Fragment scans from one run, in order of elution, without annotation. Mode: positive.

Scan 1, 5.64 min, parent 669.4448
(97.1026 9)
(148.9925 9)
(192.1449 10)
(227.0977 16)
(228.1069 13)
(249.1474 10)
(257.1236 12)
(269.1168 13)
(270.1456 10)
(293.1370 9)
(311.1612 14)
(323.0561 9)
(333.1837 9)
(335.2201 12)
(339.1932 27)
(340.1882 15)
(349.1975 9)
(357.2032 100)
(358.2050 28)
(359.2135 12)
(460.0855 10)
(539.2154 10)

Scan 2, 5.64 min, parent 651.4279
(135.0804 8)
(161.0961 7)
(206.1245 10)
(209.1421 8)
(220.1617 8)
(247.1384 11)
(289.1736 16)
(290.1774 14)
(293.1428 10)
(317.1736 8)
(317.2076 14)
(318.2556 9)
(333.1643 15)
(335.2196 100)
(336.2234 90)
(337.2260 8)
(338.2587 11)
(343.2220 9)
(349.2055 19)
(351.1920 8)
(351.2996 7)
(352.2076 8)

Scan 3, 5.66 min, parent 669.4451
(99.1233 5)
(131.0558 6)
(145.0192 5)
(215.1087 5)
(228.1120 7)
(229.0870 5)
(240.1203 5)
(245.1213 5)
(253.0991 7)
(269.1110 5)
(270.1606 8)
(311.1593 8)
(313.1787 7)
(333.1861 8)
(335.2191 7)
(339.1877 19)
(340.1316 5)
(357.2009 100)
(358.2038 17)
(359.2171 9)
(360.2072 6)
(361.2272 5)

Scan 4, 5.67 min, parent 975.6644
(251.0984 28)
(263.1333 14)
(269.1028 30)
(270.1047 14)
(285.1053 14)
(293.1425 47)
(294.1429 12)
(315.1645 21)
(333.1737 100)
(334.1796 22)
(351.1861 56)
(357.1992 18)
(369.1956 17)
(475.2752 13)
(505.2802 14)
(517.3314 12)
(533.3054 16)
(545.3210 30)
(546.3194 11)
(627.3960 21)
(645.3991 26)
(663.4147 47)

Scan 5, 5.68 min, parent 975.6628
(237.0781 11)
(251.0957 30)
(267.0867 19)
(269.1068 13)
(293.1445 77)
(294.1462 13)
(311.1512 12)
(315.1636 13)
(333.1742 100)
(334.1765 13)
(339.1937 14)
(349.1665 11)
(351.1851 71)
(352.1859 12)
(357.2017 13)
(369.1906 12)
(505.2831 11)
(545.3164 23)
(645.4080 20)
(646.4047 16)
(663.4133 43)
(664.4204 10)

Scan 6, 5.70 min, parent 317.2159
(93.0719 40)
(143.1119 45)
(147.1181 45)
(197.0838 54)
(197.1176 42)
(199.0925 46)
(205.0078 41)
(205.1132 46)
(211.0634 47)
(213.1632 43)
(221.2319 47)
(231.2024 41)
(249.2331 41)
(250.0749 41)
(269.1063 44)
(273.0811 57)
(275.0878 47)
(278.2293 49)
(295.2192 46)
(315.1560 48)
(315.1941 79)
(315.2228 100)

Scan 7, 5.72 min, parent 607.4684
(95.0853 12)
(109.1030 22)
(121.1009 16)
(135.1174 15)
(165.1283 11)
(179.1400 14)
(213.1690 17)
(261.2216 13)
(277.2154 100)
(278.2232 22)
(279.2306 30)
(291.1889 15)
(293.2098 16)
(295.2302 51)
(296.2265 17)
(297.1885 15)
(298.1833 13)
(299.1630 16)
(335.2186 22)
(351.1831 12)
(401.3389 15)
(449.3201 11)

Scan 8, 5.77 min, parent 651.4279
(195.0948 11)
(197.0560 7)
(207.0985 20)
(208.1040 10)
(209.0453 8)
(229.0745 10)
(248.1320 9)
(289.1781 22)
(290.1815 9)
(293.1463 17)
(317.2095 11)
(318.2102 12)
(319.2288 8)
(333.1695 19)
(333.2294 7)
(335.2193 100)
(336.2218 58)
(337.2217 21)
(339.1892 11)
(351.1869 12)
(352.1877 10)
(649.4476 7)

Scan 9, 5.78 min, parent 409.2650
(125.0361 14)
(135.0511 19)
(175.1125 18)
(195.1007 36)
(207.0956 17)
(211.0645 16)
(211.0947 100)
(212.1013 17)
(221.1500 20)
(227.0368 17)
(317.2136 26)
(324.1870 17)
(331.1829 16)
(335.2199 74)
(337.2452 22)
(351.1877 26)
(367.1620 25)
(369.2001 17)
(385.1679 15)
(391.2493 50)
(407.2037 15)
(407.2449 22)

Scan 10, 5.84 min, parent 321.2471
(106.0814 52)
(117.0731 37)
(119.0844 44)
(133.1075 57)
(141.0692 36)
(144.0849 42)
(152.0789 38)
(161.0960 36)
(169.1049 44)
(177.1278 50)
(179.1413 43)
(193.1281 52)
(207.0977 39)
(211.1050 49)
(221.1134 36)
(221.1933 50)
(223.1691 36)
(240.1695 40)
(289.2143 39)
(301.2072 37)
(303.2235 39)
(319.2182 100)

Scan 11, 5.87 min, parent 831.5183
(247.0561 9)
(265.1379 9)
(307.1309 9)
(307.1982 17)
(309.1467 8)
(328.1913 9)
(339.1849 9)
(341.2076 12)
(354.1361 9)
(367.2228 87)
(368.2273 28)
(368.2706 16)
(415.2081 8)
(418.6705 8)
(426.9493 9)
(427.2457 100)
(428.2481 24)
(468.2661 8)
(537.2061 9)
(555.1125 8)
(806.7960 10)
(831.5140 14)

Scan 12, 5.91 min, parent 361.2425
(107.9611 27)
(126.9350 30)
(131.0898 35)
(189.0918 31)
(195.1050 33)
(223.9277 31)
(234.1377 32)
(241.1975 30)
(242.1629 33)
(243.0464 29)
(262.1612 30)
(263.1543 28)
(271.1298 100)
(289.0854 27)
(295.2222 28)
(303.1501 32)
(315.2215 30)
(317.2085 28)
(321.1197 27)
(331.2196 31)
(345.1673 27)
(359.2166 80)

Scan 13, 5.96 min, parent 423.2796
(179.0716 40)
(180.0694 35)
(194.1278 26)
(207.1022 36)
(221.1134 34)
(275.1196 30)
(288.9195 39)
(291.1900 67)
(293.1372 82)
(306.2352 32)
(307.2090 28)
(319.1967 27)
(345.2029 27)
(363.2134 28)
(364.2131 34)
(367.2230 100)
(368.2335 31)
(389.2642 80)
(401.2829 26)
(407.2092 30)
(419.1837 39)
(421.2500 57)

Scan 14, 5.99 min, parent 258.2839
(101.9550 6)
(109.0995 7)
(113.1316 9)
(129.0901 8)
(138.0363 6)
(150.9153 6)
(155.0682 8)
(164.9714 9)
(178.1677 7)
(179.9628 6)
(191.1446 7)
(201.0715 7)
(214.9146 7)
(217.0893 7)
(218.0140 6)
(223.1037 7)
(227.7353 7)
(241.2782 7)
(256.2995 6)
(258.2805 100)

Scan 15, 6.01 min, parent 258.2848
(101.9469 100)
(113.9672 56)
(124.9895 69)
(129.0154 51)
(131.0876 56)
(133.0891 71)
(140.8659 62)
(158.9233 50)
(165.1272 64)
(169.1022 71)
(180.9492 51)
(184.0006 63)
(189.0919 50)
(189.1685 47)
(197.0224 47)
(197.9734 50)
(201.0093 63)
(211.0644 47)
(213.1427 49)
(214.0327 79)
(240.1417 59)
(256.2981 91)

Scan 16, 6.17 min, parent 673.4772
(116.9912 11)
(159.0385 8)
(191.0662 11)
(215.1026 13)
(216.1028 8)
(245.1145 10)
(265.1440 5)
(285.1393 5)
(337.2360 15)
(338.2373 8)
(339.1870 6)
(341.2096 22)
(342.2132 6)
(344.2213 5)
(357.1969 5)
(358.2353 35)
(359.2166 100)
(360.2190 23)
(361.2350 26)
(362.2367 7)
(363.2466 5)
(671.3843 7)

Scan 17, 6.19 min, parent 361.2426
(134.9805 28)
(191.0659 56)
(201.1842 29)
(216.1082 56)
(220.1566 53)
(229.1614 36)
(231.0974 25)
(233.1045 30)
(239.1321 100)
(245.1104 60)
(257.1414 27)
(275.1530 42)
(277.2235 21)
(285.1428 26)
(317.1412 26)
(320.2495 48)
(329.2517 33)
(329.7579 25)
(331.2192 21)
(341.2059 55)
(358.2242 22)
(359.2224 81)

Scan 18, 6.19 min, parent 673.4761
(159.0347 5)
(173.0520 4)
(187.0693 6)
(216.1088 7)
(245.1118 8)
(257.1135 10)
(337.2365 11)
(339.1906 4)
(341.2014 12)
(342.2105 8)
(358.2336 17)
(359.2165 100)
(360.2213 18)
(361.2330 19)
(362.2412 6)
(363.2473 5)

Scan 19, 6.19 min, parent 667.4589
(239.0942 100)
(240.0962 10)
(241.0992 9)
(253.1092 17)
(257.1053 39)
(258.1111 11)
(275.1156 25)
(335.1885 83)
(336.1919 14)
(337.2307 11)
(351.1859 14)
(353.1985 81)
(354.2057 25)
(355.2130 11)
(358.2375 28)
(359.2216 9)
(371.2146 18)
(372.2133 11)
(382.2256 9)
(439.2398 20)
(440.2433 9)
(535.3268 15)

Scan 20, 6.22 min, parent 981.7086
(239.0946 74)
(240.0954 11)
(253.1095 8)
(255.1073 8)
(257.1060 24)
(258.1105 8)
(269.1046 8)
(275.1126 12)
(335.1881 83)
(336.1905 26)
(351.1807 7)
(353.1989 51)
(354.2049 12)
(359.2141 23)
(371.2076 14)
(439.2360 13)
(440.2454 12)
(535.3281 31)
(667.4425 100)
(668.4451 27)
(669.4503 18)
(673.4638 13)

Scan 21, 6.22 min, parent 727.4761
(140.0683 69)
(147.0862 79)
(159.1312 69)
(239.0997 85)
(240.1009 74)
(253.1140 69)
(271.1530 69)
(290.2297 69)
(293.1324 72)
(301.1429 61)
(315.2011 79)
(337.2442 97)
(338.2311 62)
(358.2331 82)
(375.2058 96)
(409.2428 69)
(413.2648 100)
(414.2766 61)
(437.0122 68)
(551.3568 69)
(605.2185 67)
(725.3600 65)

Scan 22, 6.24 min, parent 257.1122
(95.0850 13)
(121.1024 9)
(127.0290 8)
(155.1049 9)
(165.0553 9)
(171.9947 10)
(184.0785 8)
(187.0173 9)
(197.1897 9)
(198.1327 10)
(216.0988 8)
(227.0960 11)
(237.0823 11)
(237.1158 12)
(239.0945 100)
(239.1281 10)
(239.2415 9)
(240.0985 21)
(241.0952 10)
(245.1044 12)
(250.1151 9)
(255.1241 11)

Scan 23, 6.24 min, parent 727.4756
(153.1234 67)
(181.0827 67)
(193.0889 66)
(219.1434 77)
(245.0984 78)
(291.1189 72)
(294.9927 67)
(297.1399 78)
(301.1398 78)
(333.1707 73)
(337.1568 72)
(360.1798 83)
(361.2306 77)
(363.2597 100)
(375.2074 67)
(417.2151 72)
(531.2756 75)
(533.3282 67)
(658.1957 67)
(715.9805 75)
(723.5277 81)
(724.4869 75)

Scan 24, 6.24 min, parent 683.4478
(135.0083 56)
(213.1045 57)
(239.1039 79)
(255.0558 56)
(264.1982 57)
(270.1088 62)
(291.9821 75)
(302.1353 62)
(315.1237 65)
(337.2226 75)
(347.1664 81)
(349.2275 60)
(367.2357 58)
(369.2216 64)
(370.0634 67)
(372.2189 57)
(373.1673 94)
(375.2145 57)
(425.1042 67)
(527.2007 58)
(597.3073 100)
(679.4680 69)

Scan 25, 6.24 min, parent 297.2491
(105.0730 12)
(107.0839 11)
(112.1217 9)
(119.0907 10)
(123.1163 20)
(135.1147 18)
(147.1189 23)
(153.1317 10)
(155.1099 9)
(177.1284 17)
(183.1347 26)
(189.1873 10)
(195.1352 22)
(209.1553 9)
(251.2306 13)
(253.0541 12)
(255.0637 10)
(257.1021 13)
(261.2200 30)
(273.0818 14)
(279.2304 100)
(280.2324 16)

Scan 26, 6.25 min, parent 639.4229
(45.9491 46)
(105.0709 45)
(110.9740 42)
(137.0929 44)
(165.0477 42)
(175.0806 45)
(221.0744 38)
(236.1394 45)
(239.0998 59)
(240.0950 77)
(241.1045 39)
(257.1049 100)
(275.1210 42)
(337.2227 95)
(353.2009 47)
(354.1990 60)
(361.2443 58)
(363.2192 49)
(391.1605 46)
(529.7950 47)
(539.3472 41)
(619.4387 41)

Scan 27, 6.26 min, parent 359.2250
(129.0628 9)
(133.0621 15)
(183.1403 8)
(191.0714 13)
(234.1630 16)
(239.1002 9)
(245.1126 50)
(256.0984 9)
(257.1141 100)
(258.1159 18)
(259.1146 8)
(271.7831 8)
(276.1645 8)
(315.1877 11)
(317.2136 11)
(318.1130 8)
(335.1949 16)
(336.2917 8)
(340.3624 8)
(341.2060 69)
(342.2119 14)
(353.1985 15)

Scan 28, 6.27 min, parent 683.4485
(177.1276 52)
(183.1349 43)
(185.0738 41)
(197.0027 46)
(279.1026 41)
(285.1936 40)
(293.1637 45)
(303.1317 42)
(309.9625 39)
(325.1731 40)
(337.2536 63)
(361.2386 50)
(371.1651 100)
(379.2089 44)
(401.2216 45)
(416.2589 41)
(445.2437 49)
(629.8984 44)
(679.4844 43)
(680.4341 45)
(680.4862 47)
(681.4780 55)

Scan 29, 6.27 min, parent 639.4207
(135.0732 34)
(179.1065 33)
(184.0193 31)
(193.0919 59)
(224.0468 32)
(235.1284 33)
(239.0964 100)
(257.1037 84)
(277.2073 33)
(304.2287 32)
(320.2253 46)
(321.1552 31)
(321.2408 34)
(331.1812 50)
(333.2028 57)
(335.1876 63)
(353.2087 69)
(356.1876 41)
(419.2366 32)
(507.2997 31)
(519.3376 41)
(614.3659 48)

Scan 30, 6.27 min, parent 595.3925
(166.0568 50)
(173.0824 36)
(186.9984 49)
(215.0908 42)
(217.0891 41)
(222.1146 49)
(240.0994 43)
(257.1103 69)
(268.8741 42)
(283.1001 37)
(313.2332 40)
(336.2004 44)
(378.2754 36)
(393.2066 37)
(451.6667 37)
(462.2003 36)
(463.3934 38)
(509.2672 100)
(510.2879 48)
(510.6937 40)
(592.4233 56)
(593.4807 62)

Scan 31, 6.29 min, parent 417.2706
(235.1300 11)
(261.1456 100)
(262.1497 14)
(337.2331 32)
(338.2375 10)
(343.2262 5)

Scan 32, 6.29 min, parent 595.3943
(127.1097 46)
(155.0743 40)
(195.1741 37)
(211.0653 50)
(257.1082 50)
(259.1246 40)
(262.2186 43)
(279.2242 100)
(281.0772 42)
(287.1356 40)
(297.0848 45)
(313.2467 37)
(320.2208 38)
(337.2260 37)
(353.1920 51)
(392.3459 45)
(407.3648 38)
(411.1252 37)
(417.3577 38)
(463.3982 37)
(534.4222 43)
(593.3744 54)

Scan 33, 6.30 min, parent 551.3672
(153.0445 63)
(181.1602 57)
(195.1046 65)
(199.0920 86)
(200.1034 57)
(207.0496 65)
(211.0590 100)
(221.2785 71)
(257.1003 54)
(271.1530 63)
(275.1198 52)
(288.1111 58)
(311.0876 66)
(335.2127 63)
(337.2339 58)
(341.1994 56)
(346.7287 53)
(353.1471 52)
(464.5599 63)
(465.2488 65)
(481.2569 58)
(531.2615 63)

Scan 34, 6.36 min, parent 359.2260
(103.9816 19)
(145.0219 32)
(151.0354 20)
(155.1040 14)
(175.1102 21)
(187.0694 19)
(187.1102 17)
(188.0772 55)
(189.0773 36)
(205.0799 21)
(217.0812 62)
(243.0950 14)
(255.1655 13)
(275.1608 15)
(288.9191 15)
(315.1942 13)
(316.1925 15)
(339.1961 13)
(341.2053 100)
(342.2036 19)
(357.1920 14)
(357.2452 14)

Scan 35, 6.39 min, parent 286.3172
(97.0983 51)
(109.1053 37)
(113.0571 37)
(122.9967 42)
(133.0496 64)
(155.9586 52)
(155.9909 42)
(159.1186 37)
(186.0765 49)
(197.0916 48)
(211.0674 46)
(213.0839 36)
(217.1882 50)
(227.0921 44)
(233.0694 38)
(235.0149 46)
(235.1095 45)
(241.0701 52)
(244.0769 51)
(284.1664 100)
(284.1921 47)
(284.3288 52)

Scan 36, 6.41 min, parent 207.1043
(105.0035 15)
(105.0684 22)
(119.0840 17)
(123.1160 18)
(126.0706 16)
(131.0621 23)
(133.0588 25)
(135.0807 18)
(138.0686 25)
(146.0308 14)
(147.0668 17)
(168.0978 47)
(175.1121 19)
(177.1034 100)
(180.0342 16)
(186.1091 44)
(187.0769 15)
(193.1212 36)
(195.0632 26)
(195.1135 16)
(197.0502 26)
(199.0607 18)

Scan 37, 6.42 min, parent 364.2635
(137.9844 34)
(151.0101 34)
(152.0563 39)
(154.9734 33)
(157.1190 38)
(160.0816 35)
(193.1254 100)
(193.1634 46)
(198.1521 35)
(229.0730 44)
(269.1052 36)
(273.1426 36)
(279.3348 41)
(286.3201 37)
(298.0927 35)
(307.7023 38)
(321.1260 33)
(335.1932 38)
(347.2327 44)
(349.1834 34)
(350.1799 33)
(361.2297 65)

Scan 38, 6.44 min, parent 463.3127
(123.1185 62)
(138.1203 45)
(139.0763 44)
(156.0708 56)
(169.0839 52)
(186.0823 93)
(197.0390 74)
(233.1519 52)
(269.1025 50)
(303.2366 58)
(319.1929 58)
(335.1960 66)
(336.2331 49)
(353.2083 98)
(365.1946 60)
(377.1866 86)
(378.2017 46)
(381.9810 58)
(403.1826 50)
(425.0881 68)
(447.3078 100)
(461.3020 56)

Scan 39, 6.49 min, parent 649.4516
(155.1164 4)
(207.1000 52)
(208.1033 4)
(211.0651 6)
(319.2208 7)
(333.2001 13)
(334.2047 10)
(335.1870 6)
(337.2347 100)
(338.2371 17)
(339.2406 8)

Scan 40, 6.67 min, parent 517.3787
(270.3177 27)
(271.2150 100)
(272.2173 23)

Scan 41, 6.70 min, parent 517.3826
(270.3164 9)
(271.2151 100)
(272.2185 8)

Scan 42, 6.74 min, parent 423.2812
(155.1070 5)
(195.0994 44)
(196.1048 4)
(223.1315 100)
(224.1344 15)
(251.1629 11)
(269.1730 55)
(270.1764 8)
(288.9196 6)
(291.1571 5)
(309.1674 24)
(310.1697 8)
(337.2017 5)

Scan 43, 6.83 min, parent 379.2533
(101.0585 13)
(129.0605 14)
(139.0739 13)
(163.0740 19)
(195.1178 14)
(207.0997 15)
(237.1427 15)
(249.1458 32)
(255.1545 13)
(261.1482 20)
(277.1432 14)
(279.1559 100)
(280.1606 33)
(293.1832 24)
(295.2206 13)
(297.1967 12)
(307.1854 15)
(336.0142 12)
(338.8606 13)
(376.2544 19)
(377.2309 44)
(377.2656 15)

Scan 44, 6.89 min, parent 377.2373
(117.0730 44)
(118.0462 34)
(138.0641 40)
(151.1547 51)
(158.9708 36)
(183.1132 31)
(195.1327 32)
(223.1281 39)
(225.1771 35)
(235.1314 38)
(279.1569 100)
(302.1527 45)
(315.1840 36)
(331.1614 40)
(335.2212 95)
(336.2188 55)
(339.1371 38)
(340.1294 33)
(343.2138 40)
(347.0405 40)
(375.2426 39)
(375.7325 36)

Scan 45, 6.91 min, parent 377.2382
(139.0510 16)
(174.9047 17)
(179.1041 19)
(223.1309 100)
(224.1328 36)
(231.2236 16)
(241.1457 17)
(255.7276 21)
(263.1572 18)
(271.1653 25)
(275.2099 16)
(279.1580 33)
(291.1673 17)
(303.1021 18)
(307.1867 19)
(313.1950 31)
(326.7115 16)
(330.6987 16)
(335.2176 32)
(359.2183 17)
(363.0193 16)
(375.2521 30)

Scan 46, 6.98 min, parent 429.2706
(94.9826 36)
(133.1054 66)
(211.0648 34)
(217.1631 43)
(223.1159 40)
(226.9492 49)
(280.9017 41)
(286.3112 36)
(301.2219 91)
(302.2263 37)
(311.2993 64)
(325.2493 36)
(343.6795 43)
(345.8821 37)
(349.1769 100)
(350.1820 48)
(350.8933 39)
(351.4304 38)
(353.2834 34)
(355.9181 35)
(426.3376 49)
(426.7693 42)

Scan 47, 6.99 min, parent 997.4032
(369.2414 5)
(429.2622 100)
(430.2646 22)
(431.2678 5)
(509.1878 29)
(510.1926 7)
(511.1872 25)
(512.1871 8)

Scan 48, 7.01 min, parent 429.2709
(95.0875 7)
(109.1040 5)
(145.1024 5)
(147.0509 5)
(211.1577 6)
(214.9283 5)
(226.9558 11)
(229.1558 9)
(282.9101 5)
(295.1584 5)
(301.2104 8)
(305.1888 5)
(307.9034 5)
(309.0184 5)
(311.2972 5)
(323.2465 5)
(325.2678 6)
(361.1644 5)
(363.1475 5)
(369.2385 7)
(397.2440 6)
(429.2653 100)

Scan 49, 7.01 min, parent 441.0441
(149.1362 19)
(158.1120 16)
(158.9640 20)
(169.0226 15)
(171.0781 18)
(175.0710 15)
(187.1516 17)
(188.0130 17)
(235.1111 19)
(235.1477 17)
(288.9309 17)
(365.0745 17)
(366.8945 15)
(367.0813 19)
(403.0592 24)
(404.0641 29)
(405.0550 64)
(406.0636 28)
(407.0502 21)
(438.2404 19)
(439.0363 100)
(439.3253 15)

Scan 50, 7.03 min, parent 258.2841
(60.9551 29)
(120.0661 33)
(128.0634 32)
(140.9819 32)
(146.9975 30)
(149.1360 35)
(163.1514 32)
(165.1608 32)
(172.1912 31)
(174.0354 35)
(179.1069 33)
(181.0888 35)
(189.1688 33)
(193.0482 33)
(207.1021 33)
(217.0163 31)
(218.9468 31)
(219.0499 35)
(227.0273 34)
(240.1051 35)
(247.1192 38)
(256.2641 100)

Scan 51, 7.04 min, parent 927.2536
(369.2389 7)
(370.2427 6)
(429.2615 100)
(430.2644 30)
(431.2661 5)
(509.1867 14)
(510.1905 8)
(511.1856 18)
(512.1915 7)

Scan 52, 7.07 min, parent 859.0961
(303.9484 10)
(367.0846 7)
(376.0539 8)
(379.2563 7)
(383.0993 8)
(403.0587 14)
(405.0611 10)
(406.0764 8)
(407.0534 11)
(432.0193 10)
(439.0395 58)
(439.3262 12)
(441.0382 100)
(441.2974 10)
(442.0370 49)
(443.0302 44)
(445.0360 13)
(517.9534 8)
(555.7188 8)
(576.9986 8)
(620.9559 8)
(806.2608 9)

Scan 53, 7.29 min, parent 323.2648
(95.0853 8)
(109.1016 8)
(125.0932 8)
(133.1052 8)
(135.0818 13)
(137.0959 12)
(137.1111 10)
(155.1079 8)
(156.0935 10)
(159.1162 11)
(173.1387 9)
(175.1480 8)
(177.1298 10)
(193.1634 10)
(199.1328 14)
(249.2179 8)
(259.2008 9)
(277.2174 100)
(278.2214 11)
(292.6975 8)
(305.2449 19)
(321.2379 13)

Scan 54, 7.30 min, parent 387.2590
(159.1192 100)
(200.1385 58)
(209.0483 55)
(213.0237 59)
(218.1493 58)
(251.1619 58)
(255.1328 55)
(259.1316 53)
(269.2303 58)
(273.1386 58)
(277.2276 61)
(278.2226 61)
(281.0349 54)
(285.1544 57)
(311.1730 62)
(318.1596 72)
(324.2662 53)
(339.2036 70)
(348.0987 57)
(369.2348 57)
(373.2759 63)
(385.2855 93)

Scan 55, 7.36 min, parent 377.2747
(123.9438 41)
(145.0662 33)
(147.0771 28)
(186.9226 30)
(201.0152 33)
(209.1578 35)
(214.1029 33)
(221.0662 27)
(251.1021 37)
(251.2061 29)
(275.0812 28)
(279.1696 42)
(288.9235 29)
(297.1820 28)
(301.1441 29)
(316.1890 33)
(335.1837 28)
(339.2220 29)
(349.1430 27)
(353.2009 31)
(375.2043 48)
(375.2523 100)

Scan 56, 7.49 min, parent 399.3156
(175.0836 6)
(214.1609 6)
(230.1171 5)
(230.8997 5)
(240.8795 5)
(243.1769 5)
(245.1361 5)
(248.9681 5)
(262.9354 5)
(278.8569 5)
(285.9001 5)
(289.0417 5)
(315.2233 5)
(319.2227 5)
(321.2340 5)
(322.0443 5)
(341.9618 6)
(357.1426 5)
(388.1403 5)
(397.1850 6)
(397.7393 7)
(399.3110 100)

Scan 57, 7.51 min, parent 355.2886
(63.9256 19)
(125.0963 20)
(155.9267 18)
(201.0967 18)
(220.9320 22)
(238.8849 20)
(267.1690 30)
(282.3172 28)
(285.1767 32)
(288.9178 50)
(295.2941 22)
(296.2833 27)
(303.1898 28)
(313.2904 28)
(314.2169 19)
(315.2090 25)
(317.1413 20)
(332.3253 19)
(339.3022 19)
(341.2112 19)
(353.2140 100)
(353.3040 51)

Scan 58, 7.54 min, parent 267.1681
(89.9230 7)
(95.0861 6)
(103.0692 6)
(111.1169 10)
(113.1336 7)
(123.1163 14)
(129.9847 9)
(153.1285 7)
(158.0187 7)
(193.1939 8)
(199.8708 7)
(208.0966 6)
(211.1221 6)
(211.2030 26)
(229.1819 7)
(229.2161 100)
(244.8648 6)
(247.2223 12)
(253.1525 6)
(254.8686 6)
(265.1018 6)
(265.1443 8)

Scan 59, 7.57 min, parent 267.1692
(95.0846 9)
(97.0672 7)
(98.9647 5)
(109.1026 5)
(111.0833 12)
(111.9955 6)
(119.0887 5)
(123.1186 5)
(125.1297 5)
(137.0652 7)
(137.1304 10)
(157.0845 5)
(158.9961 6)
(159.1417 6)
(183.0704 6)
(189.0973 5)
(193.1966 6)
(211.2050 19)
(221.1488 5)
(226.1521 5)
(229.2164 100)
(247.2263 10)

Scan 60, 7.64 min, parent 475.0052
(109.9056 9)
(177.1704 10)
(205.0877 9)
(223.1396 9)
(277.1946 9)
(318.9271 9)
(321.1595 9)
(367.8741 11)
(409.1617 13)
(409.7477 12)
(421.0079 9)
(437.0221 79)
(438.0221 36)
(438.7924 16)
(439.0199 100)
(440.0258 21)
(441.0154 86)
(443.0091 10)
(473.0042 18)
(473.2089 14)
(473.2960 10)
(473.3434 12)

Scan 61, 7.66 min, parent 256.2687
(107.0862 70)
(133.0846 91)
(138.0130 96)
(153.1239 86)
(186.1804 79)
(189.1659 71)
(196.8411 79)
(197.9400 100)
(200.0850 68)
(214.1348 80)
(224.1216 96)
(240.2684 77)
(250.9065 73)
(254.2498 84)

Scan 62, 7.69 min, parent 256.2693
(102.0836 90)
(138.1252 77)
(175.1415 98)
(195.1355 100)
(232.9213 88)
(254.1957 94)

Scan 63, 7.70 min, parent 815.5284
(158.9710 24)
(176.9795 18)
(199.9779 17)
(219.1380 16)
(226.9444 28)
(268.0950 37)
(270.1052 20)
(270.9769 17)
(319.2218 18)
(389.1957 21)
(389.3057 18)
(401.2672 16)
(451.3204 17)
(542.3243 100)
(543.3243 16)
(553.0984 18)
(569.8014 17)
(649.6825 20)
(683.2203 19)
(690.1880 16)
(748.0735 17)
(751.2504 17)

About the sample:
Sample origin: Cyanobacteria
Acquired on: maXis
Preparation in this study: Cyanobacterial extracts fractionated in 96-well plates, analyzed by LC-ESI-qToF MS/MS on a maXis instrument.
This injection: method: LC-ESI-qToF MS/MS, maXis
Title: Cyanobacteria
